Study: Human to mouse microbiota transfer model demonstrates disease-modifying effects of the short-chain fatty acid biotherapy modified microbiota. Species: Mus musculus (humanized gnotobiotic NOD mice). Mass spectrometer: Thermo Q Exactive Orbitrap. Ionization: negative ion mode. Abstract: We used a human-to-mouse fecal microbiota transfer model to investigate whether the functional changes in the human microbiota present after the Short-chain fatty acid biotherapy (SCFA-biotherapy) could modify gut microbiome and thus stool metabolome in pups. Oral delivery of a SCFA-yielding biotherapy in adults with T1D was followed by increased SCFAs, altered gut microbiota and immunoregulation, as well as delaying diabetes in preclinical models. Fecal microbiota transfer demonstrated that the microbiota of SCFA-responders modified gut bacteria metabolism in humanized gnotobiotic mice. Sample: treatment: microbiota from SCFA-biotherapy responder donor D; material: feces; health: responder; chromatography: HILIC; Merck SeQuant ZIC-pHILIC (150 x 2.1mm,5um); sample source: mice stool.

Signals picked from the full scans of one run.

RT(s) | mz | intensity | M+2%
186 | 493.335 | 1.2e7 | -
186 | 491.319 | 7.1e6 | -
187 | 465.304 | 5.1e7 | -
187 | 639.495 | 3.5e6 | -
188 | 477.304 | 1.1e7 | -
188 | 479.319 | 7.6e6 | -
190 | 475.288 | 3.6e6 | -
191 | 507.313 | 8.8e6 | -
191 | 593.478 | 4.5e6 | -
191 | 509.329 | 4.0e6 | -
191 | 467.309 | 3.4e6 | -
191 | 365.342 | 3.3e6 | -
191 | 445.331 | 4.1e6 | -
191 | 566.351 | 3.0e6 | -
193 | 481.298 | 2.2e7 | -
193 | 331.264 | 9.3e6 | -
193 | 337.311 | 5.9e6 | -
194 | 483.314 | 2.2e7 | -
195 | 297.280 | 4.2e6 | -
196 | 309.280 | 3.0e7 | -
196 | 325.184 | 8.8e6 | -
196 | 279.295 | 3.2e6 | -
197 | 311.296 | 9.7e6 | -
197 | 495.310 | 6.1e6 | -
197 | 497.292 | 3.5e6 | -
198 | 283.265 | 1.4e8 | -
198 | 328.236 | 4.3e7 | -
198 | 339.199 | 4.4e6 | -
199 | 329.249 | 6.9e7 | -
199 | 305.248 | 3.0e7 | -
199 | 307.264 | 8.6e6 | -
201 | 303.233 | 5.7e7 | -
201 | 227.129 | 3.6e6 | -
201 | 281.248 | 1.2e9 | -
201 | 327.233 | 1.8e8 | -
201 | 330.252 | 1.7e7 | -
201 | 562.490 | 9.4e6 | -
202 | 509.289 | 5.8e6 | -
203 | 485.177 | 1.3e7 | -
203 | 281.280 | 9.1e6 | -
203 | 187.097 | 8.7e6 | -
203 | 268.236 | 5.7e6 | -
203 | 499.156 | 5.4e6 | -
204 | 535.472 | 1.4e7 | -
204 | 279.282 | 9.2e6 | -
204 | 311.168 | 8.6e6 | -
204 | 295.264 | 5.8e6 | -
204 | 285.270 | 4.8e6 | -
205 | 269.248 | 3.2e7 | -
205 | 559.472 | 2.2e7 | -
205 | 561.488 | 2.1e7 | -
205 | 304.236 | 1.4e7 | -
205 | 329.106 | 5.4e6 | -
205 | 511.472 | 4.1e6 | -
206 | 279.233 | 2.4e9 | -
206 | 255.233 | 8.7e8 | 2
206 | 301.217 | 3.9e7 | -
206 | 633.508 | 1.4e7 | -
206 | 493.293 | 1.2e7 | -
206 | 285.243 | 7.6e6 | -
207 | 277.217 | 2.7e8 | -
207 | 267.233 | 2.9e7 | -
207 | 392.153 | 2.9e7 | -
207 | 211.134 | 1.2e7 | -
207 | 635.523 | 1.0e7 | -
207 | 563.501 | 9.5e6 | -
207 | 536.475 | 7.1e6 | -
207 | 557.456 | 5.7e6 | -
207 | 297.153 | 4.9e6 | -
208 | 253.217 | 7.9e7 | -
208 | 279.191 | 9.1e6 | -
208 | 379.177 | 8.3e6 | -
209 | 279.265 | 1.7e7 | -
209 | 243.223 | 8.4e6 | -
209 | 537.487 | 8.1e6 | -
210 | 228.205 | 1.6e7 | -
210 | 560.475 | 1.4e7 | -
210 | 277.233 | 5.0e6 | -
210 | 453.262 | 5.0e6 | -
210 | 378.174 | 3.0e7 | -
210 | 551.304 | 9.1e6 | -
210 | 343.228 | 6.7e6 | -
210 | 275.202 | 6.6e6 | -
210 | 393.156 | 6.5e6 | -
210 | 269.212 | 4.9e6 | -
211 | 241.217 | 4.8e8 | -
211 | 378.138 | 2.0e7 | -
211 | 521.456 | 6.5e6 | -
211 | 251.202 | 3.7e6 | -
212 | 213.186 | 1.9e7 | -
212 | 254.220 | 1.4e7 | -
212 | 501.172 | 9.5e6 | -
212 | 279.274 | 8.3e6 | -
212 | 239.201 | 6.1e6 | -
212 | 265.217 | 5.8e6 | -
212 | 483.275 | 3.5e6 | -
213 | 297.243 | 1.1e8 | -
213 | 227.201 | 8.8e7 | -
213 | 295.228 | 4.0e7 | -
213 | 279.182 | 1.0e7 | -
213 | 523.471 | 5.3e6 | -
213 | 467.276 | 4.7e6 | -
213 | 566.285 | 4.4e6 | -
213 | 92.065 | 4.2e6 | -
214 | 302.599 | 5.7e6 | -
215 | 299.259 | 8.6e7 | -
215 | 293.212 | 2.2e7 | -
215 | 322.275 | 7.1e6 | -
216 | 298.247 | 2.5e7 | -
216 | 396.185 | 1.4e7 | -
216 | 634.511 | 5.3e6 | -
216 | 247.134 | 5.1e6 | -
217 | 322.116 | 1.3e7 | -
217 | 162.023 | 8.2e6 | -
218 | 199.170 | 1.6e7 | -
218 | 281.197 | 5.6e6 | -
219 | 315.127 | 3.7e6 | -
220 | 394.169 | 3.4e7 | -
220 | 271.228 | 1.9e7 | -
220 | 380.153 | 1.6e7 | -
220 | 382.169 | 6.2e6 | -
220 | 255.133 | 4.7e6 | -
220 | 293.176 | 3.6e6 | -
220 | 327.248 | 2.9e6 | -
221 | 488.275 | 6.4e6 | -
221 | 486.223 | 6.2e6 | -
221 | 312.228 | 5.0e6 | -
222 | 313.238 | 5.3e7 | -
222 | 609.508 | 5.5e6 | -
223 | 553.319 | 1.4e7 | -
223 | 569.313 | 6.6e6 | -
223 | 272.231 | 3.8e6 | -
223 | 494.296 | 3.0e6 | -
224 | 279.282 | 1.1e7 | -
224 | 279.191 | 8.5e6 | -
224 | 394.132 | 7.5e6 | -
224 | 309.222 | 7.4e6 | -
224 | 279.173 | 6.3e6 | -
224 | 571.287 | 3.6e6 | -
225 | 320.228 | 6.6e6 | -
225 | 281.299 | 5.0e6 | -
225 | 529.282 | 4.5e6 | -
225 | 277.233 | 3.3e6 | -
225 | 329.106 | 2.9e6 | -
226 | 281.130 | 8.1e6 | -
226 | 309.207 | 5.5e6 | -
226 | 171.139 | 4.5e6 | -
226 | 339.200 | 3.1e6 | -
227 | 322.244 | 4.0e6 | -
227 | 507.313 | 4.0e6 | -
228 | 315.254 | 2.2e7 | -
228 | 408.148 | 5.4e6 | -
228 | 484.316 | 5.3e6 | -
228 | 349.692 | 4.2e6 | -
229 | 279.274 | 8.9e6 | -
229 | 279.181 | 8.2e6 | -
229 | 337.311 | 3.3e6 | -
229 | 496.271 | 6.1e6 | -
229 | 376.294 | 3.0e6 | -
230 | 323.124 | 1.4e7 | -
230 | 311.222 | 1.2e7 | -
230 | 495.308 | 4.2e6 | -
230 | 486.181 | 3.6e6 | -
231 | 531.299 | 1.6e7 | -
231 | 316.257 | 4.5e6 | -
232 | 305.175 | 4.0e6 | -
233 | 157.123 | 1.7e7 | -
233 | 359.189 | 8.3e6 | -
234 | 179.091 | 1.0e7 | -
234 | 412.179 | 8.6e6 | -
234 | 482.252 | 5.1e6 | -
234 | 281.197 | 3.5e6 | -
234 | 293.176 | 3.1e6 | -
235 | 502.175 | 3.2e6 | -
236 | 375.291 | 8.0e6 | -
237 | 498.289 | 1.6e7 | -
237 | 199.134 | 4.9e6 | -
237 | 566.286 | 4.5e6 | -
237 | 486.329 | 3.6e6 | -
237 | 509.288 | 3.2e6 | -
238 | 279.284 | 6.8e6 | -
238 | 554.319 | 6.8e6 | -
238 | 256.140 | 4.6e6 | -
238 | 281.207 | 3.4e6 | -
239 | 197.118 | 3.3e6 | -
240 | 155.108 | 1.0e7 | -
240 | 287.223 | 4.7e6 | -
241 | 389.270 | 1.4e7 | -
241 | 410.163 | 5.2e6 | -
241 | 265.217 | 4.1e6 | -
241 | 354.273 | 3.1e6 | -
242 | 353.269 | 7.2e6 | -
242 | 476.277 | 3.9e6 | -
243 | 375.184 | 3.6e6 | -
244 | 282.138 | 4.9e7 | -
244 | 453.282 | 7.5e6 | -
245 | 290.637 | 1.2e7 | -
245 | 297.113 | 7.3e6 | -
245 | 316.632 | 6.7e6 | -
246 | 331.248 | 7.0e6 | -
